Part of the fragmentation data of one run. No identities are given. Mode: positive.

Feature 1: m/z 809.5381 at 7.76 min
809.5391(100)
807.5641(1)
806.5881(1)
806.5450(1)
805.5872(1)
287.1464(1)

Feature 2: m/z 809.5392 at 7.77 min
809.5391(100)
807.5817(1)
806.5902(1)
805.5833(2)

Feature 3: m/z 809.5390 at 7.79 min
809.5386(100)
806.5901(1)
805.5915(1)

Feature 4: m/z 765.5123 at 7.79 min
765.5128(100)
762.5673(1)
761.5601(1)

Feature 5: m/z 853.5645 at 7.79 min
853.5650(100)
851.6182(1)
850.6183(1)
849.6081(1)
849.5577(1)
133.0848(1)

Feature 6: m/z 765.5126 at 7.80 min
765.5126(100)
762.5660(1)
761.5584(1)

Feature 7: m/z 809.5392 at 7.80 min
809.5390(100)
807.5928(1)
805.5831(1)

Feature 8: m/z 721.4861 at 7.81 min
721.4863(100)
719.4893(1)
718.5385(1)

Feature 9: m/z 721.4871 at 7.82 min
721.4861(100)
718.5432(1)

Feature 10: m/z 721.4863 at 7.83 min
721.4862(100)

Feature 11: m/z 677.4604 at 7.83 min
677.4605(100)

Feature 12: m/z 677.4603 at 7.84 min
677.4610(100)
674.5067(1)

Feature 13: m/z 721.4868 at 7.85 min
721.4873(100)
721.3643(1)

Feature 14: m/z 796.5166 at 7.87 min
796.5150(100)
794.5374(14)
794.0352(17)
793.5556(2)
792.5556(5)
786.0189(2)
785.5434(1)
763.5153(2)
133.0857(4)
89.0609(2)

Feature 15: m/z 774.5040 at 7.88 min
774.5031(100)
772.5273(8)
772.0250(13)
764.0211(2)
221.1388(1)
199.1253(1)
177.1133(1)
155.0975(1)
133.0848(3)
89.0592(3)

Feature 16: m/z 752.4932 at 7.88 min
752.4899(100)
750.5134(16)
750.0093(14)
749.5262(2)
748.5323(3)
741.9976(1)
741.4969(1)
265.1613(2)
177.1124(3)
89.0598(3)

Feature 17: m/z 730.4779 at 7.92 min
730.4767(100)
728.4998(10)
727.9995(12)
719.9891(1)
719.4907(1)
254.1466(1)
221.1436(1)
177.1111(1)
133.0842(1)
89.0600(2)

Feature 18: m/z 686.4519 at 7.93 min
686.4503(100)
684.4751(8)
683.9698(9)
675.4547(2)
243.1523(1)
221.1370(2)
199.1263(1)
177.1129(3)
133.0849(3)
89.0606(3)

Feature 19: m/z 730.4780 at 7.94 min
730.4762(100)
728.4978(10)
727.9990(12)
719.9811(1)
719.4891(1)
188.1039(1)
177.1113(1)
166.0892(1)
133.0852(3)
89.0607(2)

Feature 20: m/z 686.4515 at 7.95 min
686.4498(100)
684.4733(10)
683.9724(14)
675.9668(2)
675.4605(2)
243.1505(1)
221.1382(2)
177.1134(2)
133.0851(2)
89.0608(1)

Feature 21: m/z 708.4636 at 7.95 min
708.4634(100)
706.4858(12)
705.9857(14)
697.9768(2)
697.4712(1)
664.4388(1)
221.1378(2)
177.1099(2)
133.0851(3)
89.0594(2)

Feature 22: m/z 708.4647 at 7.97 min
708.4633(100)
706.4861(10)
705.9875(12)
705.4644(1)
697.9700(1)
697.4739(2)
664.4325(1)
221.1364(1)
133.0865(2)
89.0590(2)

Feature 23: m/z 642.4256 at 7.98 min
642.4238(100)
640.4496(7)
639.9449(9)
631.9376(3)
631.4316(3)
221.1382(2)
199.1230(1)
177.1112(3)
133.0852(3)
89.0603(2)

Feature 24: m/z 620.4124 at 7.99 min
620.4111(100)
618.4341(6)
617.9338(6)
609.4217(2)
540.0045(5)
477.9890(3)
393.9700(3)
177.1125(3)
133.0854(4)
89.0590(3)

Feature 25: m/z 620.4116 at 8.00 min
620.4107(100)
618.4363(6)
617.9310(7)
609.9200(2)
609.4209(3)
558.0157(2)
540.0059(4)
393.9700(2)
177.1113(3)
133.0851(2)

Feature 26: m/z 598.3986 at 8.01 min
598.3973(100)
596.4242(3)
595.9221(4)
587.9124(2)
587.4080(2)
221.1351(2)
188.1035(2)
177.1122(4)
133.0854(4)
89.0606(3)

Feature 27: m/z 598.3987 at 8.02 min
598.3978(100)
596.4222(5)
595.9210(5)
587.9091(2)
587.4062(3)
461.2667(1)
221.1377(1)
177.1120(2)
133.0855(3)
89.0596(2)

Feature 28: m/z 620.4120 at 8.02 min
620.4111(100)
618.4394(5)
617.9354(5)
558.0162(3)
540.0058(8)
475.9935(3)
393.9700(3)
331.9544(3)
245.9362(3)
177.1126(3)

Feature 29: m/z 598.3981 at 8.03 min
598.3978(100)
596.4223(4)
595.9221(4)
587.9088(1)
587.4082(2)
461.2698(1)
221.1391(1)
177.1118(2)
133.0850(2)
89.0598(3)

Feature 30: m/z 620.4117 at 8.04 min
620.4107(100)
618.4328(5)
617.9321(7)
609.4222(3)
558.0171(3)
540.0056(7)
477.9906(3)
393.9688(3)
247.9311(3)
245.9364(3)

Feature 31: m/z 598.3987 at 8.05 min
598.3974(100)
596.4205(3)
595.9200(5)
587.9095(1)
587.4056(2)
461.2607(1)
221.1378(1)
177.1118(1)
133.0866(2)
89.0612(1)

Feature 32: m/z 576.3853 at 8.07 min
576.3848(100)
574.4033(3)
573.9057(3)
565.8957(2)
565.3933(3)
210.1177(1)
188.1024(1)
177.1112(2)
133.0847(3)
89.0598(2)

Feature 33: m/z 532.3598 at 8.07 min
532.3583(100)
529.8798(2)
521.8691(2)
521.3692(3)
232.1270(1)
188.1062(1)
177.1116(3)
155.0990(1)
133.0852(4)
89.0601(3)

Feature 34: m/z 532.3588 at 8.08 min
532.3588(100)
529.8794(2)
521.8693(2)
521.3694(2)
395.2285(2)
221.1382(1)
188.1043(1)
177.1121(2)
133.0849(4)
89.0600(2)

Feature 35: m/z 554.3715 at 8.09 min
554.3711(100)
552.3928(1)
551.8950(3)
543.8870(2)
543.3824(2)
417.2416(1)
232.1293(1)
177.1102(2)
133.0864(2)
89.0604(3)

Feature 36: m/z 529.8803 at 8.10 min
529.8815(35)
527.8404(54)
527.3362(100)
522.3712(30)
521.8654(60)
521.3649(63)
395.2292(84)
210.1189(30)
133.0847(78)
89.0604(84)

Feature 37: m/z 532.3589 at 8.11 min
532.3585(100)
530.3780(1)
529.8804(2)
521.8753(1)
521.3638(2)
395.2260(2)
188.1037(2)
177.1110(2)
133.0848(4)
89.0602(3)

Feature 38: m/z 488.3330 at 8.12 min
488.3324(100)
477.3435(1)
351.2021(2)
232.1282(1)
188.1007(1)
177.1124(3)
166.0894(1)
155.0989(2)
133.0861(3)
89.0609(2)

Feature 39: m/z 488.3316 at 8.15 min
488.3317(100)
486.3539(1)
477.3424(1)
351.7014(1)
233.1139(3)
221.1369(1)
177.1114(1)
166.0900(3)
133.0822(2)
89.0609(2)

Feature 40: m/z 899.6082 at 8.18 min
899.6077(100)
897.6176(1)
895.6538(2)
895.6027(2)
887.6711(1)
463.2511(2)
415.3687(1)
135.0801(1)
133.0849(2)
89.0613(1)

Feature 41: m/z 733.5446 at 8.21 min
733.5436(100)
731.5198(1)

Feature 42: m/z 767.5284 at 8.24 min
767.5277(100)
765.5989(1)
765.5022(1)
765.4489(1)
764.5789(1)
764.4225(1)
763.5754(1)
429.3948(1)
201.1647(1)
89.0518(1)

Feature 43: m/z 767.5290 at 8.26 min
767.5289(100)
765.5522(1)
765.5018(1)
764.5370(1)
621.4105(1)
332.3056(1)
233.1767(1)
175.1388(1)
139.0772(1)
133.0818(1)

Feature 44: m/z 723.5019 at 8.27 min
723.5027(100)
721.5444(1)
721.4846(2)
721.4024(1)
720.9905(1)
720.5573(1)
720.4171(2)
667.5443(1)
287.1501(1)
155.0607(1)

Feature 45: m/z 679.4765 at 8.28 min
679.4762(100)
677.4816(2)
677.3878(1)
676.5258(1)
676.4892(1)
676.4489(1)
623.5115(1)
171.0652(1)
133.0714(1)
89.0615(1)

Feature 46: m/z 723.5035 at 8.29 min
723.5010(100)
721.7264(1)
721.4946(3)
721.4211(1)
720.5800(1)
720.4759(1)
720.4112(2)
450.1833(1)
363.9204(1)
250.1695(1)

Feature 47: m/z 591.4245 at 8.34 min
591.4232(100)
589.4060(2)
588.4145(1)
532.6858(1)
370.3603(1)
223.1456(1)
199.1407(1)
189.1635(1)
139.0368(1)
133.0814(1)

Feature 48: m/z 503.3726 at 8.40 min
503.3694(100)
501.3535(8)
341.3411(2)
337.1899(2)
242.1979(2)
233.1158(2)
197.0818(2)
149.0858(3)
133.0994(2)
109.1020(2)

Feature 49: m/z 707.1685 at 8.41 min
707.1702(100)
705.4968(17)
704.4855(18)
703.4802(12)
447.1135(8)
300.0457(8)
298.0862(8)
285.0069(8)
223.0629(14)
108.0877(8)

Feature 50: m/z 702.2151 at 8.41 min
699.4785(74)
445.1219(58)
431.0868(37)
373.0959(43)
371.0990(100)
359.0240(64)
355.0753(50)
299.0641(68)
225.0437(51)
223.0637(92)

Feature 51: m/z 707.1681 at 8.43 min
707.1695(100)
705.5110(20)
703.5599(8)
703.5000(14)
447.1110(10)
429.0969(11)
373.1018(7)
287.0059(9)
226.0430(6)
223.0776(7)

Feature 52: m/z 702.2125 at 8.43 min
445.1150(28)
372.1062(34)
371.1007(100)
359.0204(23)
356.0712(36)
355.0728(30)
299.0542(23)
285.0069(39)
225.0471(32)
223.0652(40)

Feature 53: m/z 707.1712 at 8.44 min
707.1714(100)
705.4847(11)
704.5443(7)
704.4620(7)
703.5478(11)
703.5106(9)
371.1033(7)
356.0734(8)
299.0914(12)
255.1565(6)

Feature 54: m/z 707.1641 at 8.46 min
707.1663(100)
705.5521(10)
705.4925(30)
704.5423(9)
704.4865(14)
703.5316(9)
703.4933(11)
286.0133(12)
224.9408(10)
155.0838(8)

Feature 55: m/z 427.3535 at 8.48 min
427.3559(100)
413.3689(13)
393.3522(22)
205.1931(27)
175.1066(18)
149.1288(17)
123.1161(14)
121.1022(14)
119.0834(16)
95.0842(25)

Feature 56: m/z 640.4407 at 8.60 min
640.4498(100)
638.1148(9)
637.6890(9)
637.4514(9)
637.1282(11)
603.4391(14)
458.3668(8)
353.1764(10)
214.1561(8)
83.0863(8)

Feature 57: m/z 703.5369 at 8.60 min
703.5342(100)
701.4904(22)
603.5303(16)
340.2311(10)
297.1302(10)
292.3033(10)
252.0855(9)
187.1490(9)
175.1393(14)
99.0405(10)

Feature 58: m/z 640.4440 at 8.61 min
640.4463(100)
638.4565(8)
619.8398(8)
419.2514(7)
294.2837(7)
244.1625(11)
214.1507(8)
125.1331(6)
117.0869(7)
101.0998(6)

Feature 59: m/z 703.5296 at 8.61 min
703.5289(100)
701.4946(11)
700.2122(11)
689.7170(11)
447.2850(9)
403.2467(10)
360.0779(10)
261.1422(9)
203.0501(10)
87.0479(12)

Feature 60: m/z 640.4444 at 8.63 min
640.4437(100)
638.4821(10)
637.4431(14)
427.3174(9)
349.2380(8)
214.1521(10)
195.8047(13)
175.1239(15)
99.0782(12)
81.0301(10)

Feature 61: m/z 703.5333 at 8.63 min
703.5426(100)
701.5062(11)
700.0095(12)
446.2623(15)
305.8757(13)
117.0883(13)
115.1130(11)
108.0770(15)
101.0934(11)
92.0802(10)

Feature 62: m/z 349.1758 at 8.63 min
347.1719(100)
279.1213(43)
223.1542(41)
208.9864(57)
199.0533(59)
89.0596(39)

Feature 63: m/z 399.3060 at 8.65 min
399.3089(100)
397.2949(21)
397.1642(13)
378.0058(9)
377.0016(9)
352.8281(8)
315.1005(8)
311.2904(10)
117.9548(13)
109.1072(7)

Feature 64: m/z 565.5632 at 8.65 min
565.5689(100)
563.3975(14)
328.3431(9)
327.3355(15)
310.3131(31)
309.3266(10)
299.2986(22)
283.2859(10)
282.2802(50)
281.2938(11)

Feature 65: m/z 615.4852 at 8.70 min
615.4819(100)
613.5186(8)
612.4617(8)
277.9148(10)
264.9643(8)
246.9174(8)
245.9378(20)
243.9404(17)
233.1746(7)
215.1192(8)

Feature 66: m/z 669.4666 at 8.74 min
669.4630(100)
667.4938(26)
666.6964(16)
666.4410(25)
629.9333(10)
485.3982(10)
384.8082(12)
184.0724(15)
175.1326(10)
115.0737(10)

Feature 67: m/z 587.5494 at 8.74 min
587.5522(100)
585.4689(22)
585.0562(9)
568.3914(9)
558.0196(15)
417.0532(10)
344.8077(9)
219.1553(9)
101.0697(10)
85.1019(10)

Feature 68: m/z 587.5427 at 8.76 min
585.4613(31)
558.0143(100)
429.3684(32)
320.1278(26)
188.9925(27)
172.9859(28)
161.1341(26)
117.0879(26)
108.0815(26)
80.9481(27)

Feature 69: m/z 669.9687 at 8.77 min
669.9668(100)
668.4484(9)
667.4000(7)
666.9650(9)
666.6996(19)
660.3692(7)
499.3398(5)
331.1919(6)
166.1286(9)
89.0616(6)

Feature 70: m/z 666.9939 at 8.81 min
665.4863(100)
664.4606(76)
502.3345(49)
461.2826(61)
437.3248(49)
421.2964(59)
333.1654(58)
285.8154(61)
253.2661(49)
111.0819(49)

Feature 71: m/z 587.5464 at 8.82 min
587.5522(100)
585.2635(7)
531.2433(8)
411.3548(16)
298.2669(8)
253.2001(7)
244.1636(7)
231.9908(7)
217.0973(9)
155.1102(7)

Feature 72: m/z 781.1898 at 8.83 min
781.1863(100)
373.1007(17)
371.0999(23)
359.0313(15)
355.0709(17)
285.0106(15)
225.0437(18)
215.1422(17)
175.1334(16)
117.0891(16)

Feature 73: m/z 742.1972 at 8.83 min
504.1084(43)
503.1091(43)
429.0961(27)
359.0278(31)
355.0721(33)
300.0590(34)
299.0612(100)
240.0887(22)
239.0928(26)
149.0429(26)

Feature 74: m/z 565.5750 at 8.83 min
565.5688(100)
328.3316(7)
327.3386(8)
311.3151(15)
310.3090(85)
309.3255(15)
299.3040(19)
283.2848(10)
282.2810(76)
281.2942(20)

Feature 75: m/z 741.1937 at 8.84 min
504.1087(25)
503.1103(32)
429.0880(31)
359.0263(36)
300.0607(29)
299.0618(100)
281.0498(37)
225.0445(28)
167.0529(27)
149.0434(35)

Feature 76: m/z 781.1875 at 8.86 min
781.1906(100)
777.5669(8)
446.1203(6)
373.1076(10)
372.0969(9)
371.1130(8)
359.0236(10)
357.0608(9)
299.0640(13)
175.1299(7)

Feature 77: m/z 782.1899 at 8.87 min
782.1855(100)
779.6246(11)
373.1049(8)
372.1008(8)
357.0725(8)
300.0632(10)
291.2157(8)
285.0070(8)
223.0584(7)
117.0903(8)

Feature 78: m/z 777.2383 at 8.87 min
775.5816(31)
446.1367(34)
438.2892(29)
371.0984(100)
359.0313(33)
356.0731(38)
355.0605(32)
299.0608(60)
285.0133(44)
267.0004(28)

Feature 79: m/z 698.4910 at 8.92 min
696.0093(95)
695.4894(45)
695.0024(44)
661.2504(52)
506.3561(48)
424.2641(68)
373.2614(97)
190.8989(100)
135.0060(43)
121.1022(40)

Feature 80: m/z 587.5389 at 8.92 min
559.0320(47)
558.0194(100)
519.3987(34)
476.0021(31)
393.9663(39)
278.1093(30)
267.1476(47)
212.9182(30)
89.0581(43)
80.9469(53)

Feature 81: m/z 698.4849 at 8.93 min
698.4865(100)
696.0098(8)
695.7164(6)
695.0978(11)
694.9576(6)
463.9807(9)
190.9008(7)
186.1350(7)
117.0914(6)
111.0039(6)

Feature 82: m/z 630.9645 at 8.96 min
630.9661(100)
627.4075(9)
416.2165(10)
365.1026(9)
360.3131(11)
291.1526(10)
285.1820(11)
253.2871(11)
131.0806(8)
108.0798(12)

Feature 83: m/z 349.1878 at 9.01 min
349.1831(100)
347.1694(13)
277.1384(4)
263.1157(5)
192.1709(5)
181.0352(7)
97.0665(6)

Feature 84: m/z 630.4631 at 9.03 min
630.4717(100)
547.3801(9)
273.1709(9)
233.1764(16)
191.9016(11)
159.1179(9)
150.0945(9)
109.0386(10)
87.0896(10)
87.0451(10)

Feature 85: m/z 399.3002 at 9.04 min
397.3159(83)
379.2296(80)
378.0112(83)
327.2143(80)
229.1075(100)
201.1090(83)
196.0686(68)
147.1177(83)
116.9701(88)
105.0384(80)

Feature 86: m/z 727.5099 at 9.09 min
727.5051(100)
725.7433(12)
725.4948(11)
724.7822(11)
724.4961(12)
724.2384(20)
333.7786(9)
323.1176(9)
290.8333(9)
261.1233(10)

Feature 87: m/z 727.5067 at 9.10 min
727.5088(100)
725.5372(14)
725.2007(16)
725.0054(17)
724.5314(15)
724.2331(25)
723.9831(19)
288.1959(12)
117.0898(12)
108.0830(12)

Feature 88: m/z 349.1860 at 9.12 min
349.1831(100)
347.1992(4)
333.2129(5)
331.1385(3)
318.1416(3)
308.9682(4)
308.3297(4)
305.1614(3)
181.0859(3)
134.0923(4)

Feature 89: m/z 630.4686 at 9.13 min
630.4691(100)
615.5181(7)
604.7360(10)
341.3446(10)
192.1477(7)
190.9039(10)
175.1365(13)
137.0558(6)
117.0908(13)
108.0870(12)

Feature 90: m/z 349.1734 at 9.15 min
347.1864(100)
211.0692(37)
207.0314(46)
162.9040(42)
95.9669(42)

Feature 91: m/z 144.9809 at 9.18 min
144.9837(21)
131.9621(11)
121.9650(100)
76.0380(7)

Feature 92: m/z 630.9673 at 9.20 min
630.9698(100)
629.4582(13)
629.0936(21)
628.7502(14)
611.7227(11)
527.3079(12)
327.2136(11)
301.2013(11)
295.1995(10)
190.8995(13)

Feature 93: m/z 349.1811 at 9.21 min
349.1847(100)
347.1993(6)
347.1853(5)
307.0088(5)
293.1321(4)
189.0407(5)

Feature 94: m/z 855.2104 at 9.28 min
855.2083(100)
852.5972(14)
852.2536(23)
851.9233(19)
851.5952(15)
373.0891(14)
356.0679(12)
355.0678(14)
301.0543(13)
299.0654(18)

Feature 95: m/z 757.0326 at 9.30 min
757.0286(100)
755.0460(58)
754.6048(17)
754.5396(22)
753.8583(13)
563.2408(15)
267.1609(13)
253.1080(19)
193.0865(14)
166.1318(22)

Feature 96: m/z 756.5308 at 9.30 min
756.5279(100)
754.5739(30)
754.0525(20)
420.0103(14)
367.2546(11)
330.7469(11)
291.2144(11)
235.1585(16)
190.8986(12)
117.0902(19)

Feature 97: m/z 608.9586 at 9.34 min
608.9504(100)
567.2316(29)
563.5532(34)
504.0349(29)
231.0448(28)
223.0936(28)
151.1403(30)
117.0884(45)
87.0467(47)
80.9529(32)

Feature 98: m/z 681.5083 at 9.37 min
681.5007(100)
679.5249(8)
679.3743(7)
678.4886(7)
677.4484(8)
651.1530(11)
391.2645(7)
208.9142(8)
204.9882(7)
87.0444(9)

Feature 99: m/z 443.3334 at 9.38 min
443.3311(100)
441.4198(12)
441.3213(20)
441.1927(13)
428.3524(9)
317.1643(8)
311.1500(10)
284.1160(8)
275.8833(12)
137.0569(16)

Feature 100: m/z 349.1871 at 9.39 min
349.1820(100)
347.1837(3)
303.1616(2)
289.2230(2)
269.1825(2)
190.8817(2)
189.9776(2)
189.1183(2)
187.0916(2)
121.0899(3)
